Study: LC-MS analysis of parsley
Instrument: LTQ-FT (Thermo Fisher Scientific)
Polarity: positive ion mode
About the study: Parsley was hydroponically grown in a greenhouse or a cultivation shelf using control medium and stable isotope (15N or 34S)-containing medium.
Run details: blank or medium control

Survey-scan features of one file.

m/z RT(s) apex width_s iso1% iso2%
391.284 313 2.5e4 326 - -
249.206 317 1.2e4 9 - -
634.875 632 3.2e4 11 11 -
566.888 632 2.8e4 11 9 -
294.939 632 2.4e4 11 - -
770.850 632 1.7e4 11 11 -
271.188 632 1.7e4 20 - -
226.951 632 1.2e4 13 - -
498.901 634 3.2e4 11 - -
362.926 634 2.9e4 11 - -
430.913 634 2.8e4 11 - -
702.862 634 2.3e4 11 - -
838.837 634 1.8e4 11 - -
226.951 634 1.7e4 11 - -
338.178 772 1.7e4 7 - -
360.150 772 1.3e4 13 - -
238.146 776 2.2e4 18 13 -
210.114 778 1.8e4 11 - -
210.114 778 1.3e4 13 - -
436.342 834 1.2e4 59 - -
581.583 1210 1.2e4 27 - -
391.284 1317 1.6e4 43 - -
391.284 1385 1.6e4 52 - -
391.284 1493 1.8e4 135 - -
391.284 1581 1.9e4 56 - -
391.284 1737 2.0e4 190 - -
391.284 1834 1.9e4 68 - -
391.284 1886 2.0e4 176 - -
391.284 2053 1.8e4 30 - -
388.254 2258 1.3e4 21 16 -
432.280 2334 1.4e4 18 23 -
476.306 2404 1.6e4 16 24 -
391.284 2436 2.2e4 486 - -
520.332 2464 1.7e4 16 23 -
564.358 2514 1.3e4 16 26 -
391.284 2547 1.9e4 9 - -
608.384 2565 1.4e4 16 35 -
224.185 3190 1.4e4 16 9 -
224.186 3197 1.5e4 18 11 -
391.284 3199 2.2e4 1830 - -
266.232 3337 1.2e4 185 - -
244.191 3743 6.8e4 22 13 -
343.295 3910 1.2e4 18 17 -
228.196 4189 1.6e4 9 - -
228.196 4213 6.3e4 28 - -
343.266 4330 1.2e4 37 - -
418.222 4350 3.3e4 44 27 -
249.206 4352 3.3e4 28 10 -
795.336 4354 4.4e4 31 51 14
526.192 4354 1.3e4 8 - -
649.999 4354 1.3e4 26 - -
404.206 4356 8.4e5 29 18 2
790.379 4356 4.7e5 25 43 11
811.309 4356 8.0e4 31 52 10
425.136 4356 2.7e4 48 28 -
432.238 4356 2.4e4 34 25 -
489.227 4356 2.1e4 17 27 -
285.133 4356 1.7e4 23 - -
581.572 4356 1.2e4 13 - -
649.990 4356 1.2e4 17 - -
387.180 4358 6.8e5 27 19 2
488.265 4358 2.0e4 29 22 -
526.185 4360 1.2e4 37 - -
249.206 4367 5.6e4 15 15 -
266.233 4371 7.7e4 45 16 -
639.259 4375 5.6e4 18 41 8
409.162 4377 3.6e4 55 27 -
581.579 4379 3.5e4 18 - -
271.188 4381 1.4e4 37 - -
253.079 4383 2.7e4 14 - -
613.887 4383 2.3e4 18 - -
736.660 4383 2.1e4 17 - -
249.205 4383 1.8e4 22 - -
849.987 4383 1.3e4 18 - -
1004.529 4383 1.3e4 16 - -
789.274 4383 1.2e4 16 - -
502.293 4385 1.4e4 10 - -
480.444 4387 2.8e4 20 - -
334.856 4387 1.7e4 12 - -
650.011 4391 7.0e4 29 - -
480.447 4391 5.6e4 29 - -
690.635 4391 4.8e4 15 - -
613.907 4391 4.3e4 28 - -
552.511 4391 4.1e4 29 - -
789.292 4391 2.6e4 27 - -
502.284 4391 1.9e4 27 - -
425.014 4391 1.4e4 30 - -
581.591 4393 8.3e4 25 - -
526.204 4393 7.3e4 29 - -
613.899 4393 6.3e4 23 - -
776.718 4393 5.0e4 20 - -
736.680 4393 4.9e4 29 - -
1122.362 4393 4.3e4 25 - -
1127.640 4393 4.2e4 21 - -
1104.999 4393 4.1e4 20 - -
442.011 4393 3.7e4 20 - -
850.005 4393 3.5e4 27 - -
1004.547 4393 3.1e4 28 - -
409.269 4393 2.8e4 21 - -
650.177 4393 2.7e4 23 112 -
920.837 4393 2.6e4 25 - -
562.513 4393 2.2e4 23 - -
381.048 4393 2.1e4 25 - -
581.620 4393 2.1e4 21 - -
356.462 4393 2.0e4 22 - -
334.859 4393 2.0e4 27 - -
516.232 4393 1.8e4 25 - -
526.226 4393 1.7e4 23 - -
505.140 4393 1.7e4 11 43 -
480.171 4393 1.6e4 25 - -
254.092 4393 1.5e4 21 - -
253.095 4393 1.2e4 23 - -
253.085 4395 1.1e7 13 0 1
254.089 4395 1.3e6 27 8 -
505.154 4395 9.3e4 20 31 -
581.606 4395 5.7e4 14 - -
526.216 4395 5.6e4 20 - -
1120.614 4395 5.3e4 23 - -
677.023 4395 4.4e4 28 - -
560.322 4395 4.4e4 27 - -
481.135 4395 4.4e4 25 - -
1124.116 4395 4.4e4 23 - -
480.462 4395 4.4e4 10 - -
650.031 4395 4.2e4 12 - -
673.222 4395 3.9e4 25 - -
850.017 4395 3.7e4 20 - -
675.751 4395 3.6e4 27 - -
613.919 4395 3.4e4 18 - -
1125.874 4395 3.3e4 25 - -
736.695 4395 3.3e4 19 - -
518.464 4395 3.2e4 25 - -
846.073 4395 3.2e4 25 - -
442.021 4395 3.2e4 19 - -
839.165 4395 3.1e4 25 - -
610.567 4395 2.8e4 27 - -
615.793 4395 2.6e4 23 - -
841.127 4395 2.6e4 19 - -
1343.885 4395 2.5e4 28 - -
479.851 4395 2.4e4 25 - -
1129.409 4395 2.3e4 25 - -
559.451 4395 2.3e4 27 - -
409.279 4395 2.2e4 25 - -
560.759 4395 2.2e4 25 - -
519.587 4395 2.1e4 28 70 -
505.144 4395 2.0e4 18 35 -
518.091 4395 2.0e4 28 - -
611.605 4395 1.9e4 30 - -
564.720 4395 1.9e4 25 - -
505.176 4395 1.7e4 16 36 -
315.730 4395 1.5e4 17 - -
449.942 4395 1.5e4 25 - -
960.962 4395 1.5e4 21 - -
251.907 4395 1.4e4 21 - -
251.906 4395 1.2e4 21 - -
505.164 4397 2.3e6 20 33 5
843.098 4397 8.0e4 25 - -
964.827 4397 6.7e4 27 - -
962.247 4397 6.7e4 25 - -
581.582 4397 6.3e4 13 - -
562.953 4397 5.9e4 25 - -
517.718 4397 5.8e4 27 - -
959.680 4397 5.7e4 23 - -
750.206 4397 5.6e4 27 - -
519.212 4397 5.4e4 27 28 -
614.741 4397 5.4e4 27 - -
967.422 4397 5.4e4 27 - -
526.198 4397 5.3e4 21 - -
612.647 4397 5.2e4 27 - -
1381.226 4397 5.0e4 27 - -
516.974 4397 4.7e4 27 - -
649.997 4397 4.6e4 19 - -
562.073 4397 4.5e4 27 - -
748.644 4397 4.1e4 27 - -
747.090 4397 4.1e4 30 - -
613.888 4397 3.9e4 18 - -
480.440 4397 3.9e4 15 - -
847.069 4397 3.6e4 27 - -
518.838 4397 3.5e4 25 - -
690.619 4397 3.2e4 18 - -
563.835 4397 3.1e4 27 - -
442.015 4397 2.8e4 23 - -
613.692 4397 2.8e4 27 - -
1348.923 4397 2.7e4 21 - -
552.503 4397 2.7e4 34 - -
674.484 4397 2.4e4 27 - -
966.123 4397 2.4e4 21 - -
483.722 4397 2.3e4 27 - -
334.864 4397 2.3e4 23 - -
482.102 4397 2.2e4 27 - -
1227.766 4397 2.2e4 33 - -
1354.001 4397 2.2e4 33 - -
671.964 4397 2.1e4 27 - -
409.264 4397 2.1e4 18 - -
517.345 4397 2.1e4 23 - -
356.465 4397 2.1e4 19 - -
520.715 4397 2.0e4 27 - -
381.043 4397 1.9e4 27 - -
840.145 4397 1.9e4 30 - -
356.458 4397 1.8e4 23 - -
480.813 4397 1.8e4 27 - -
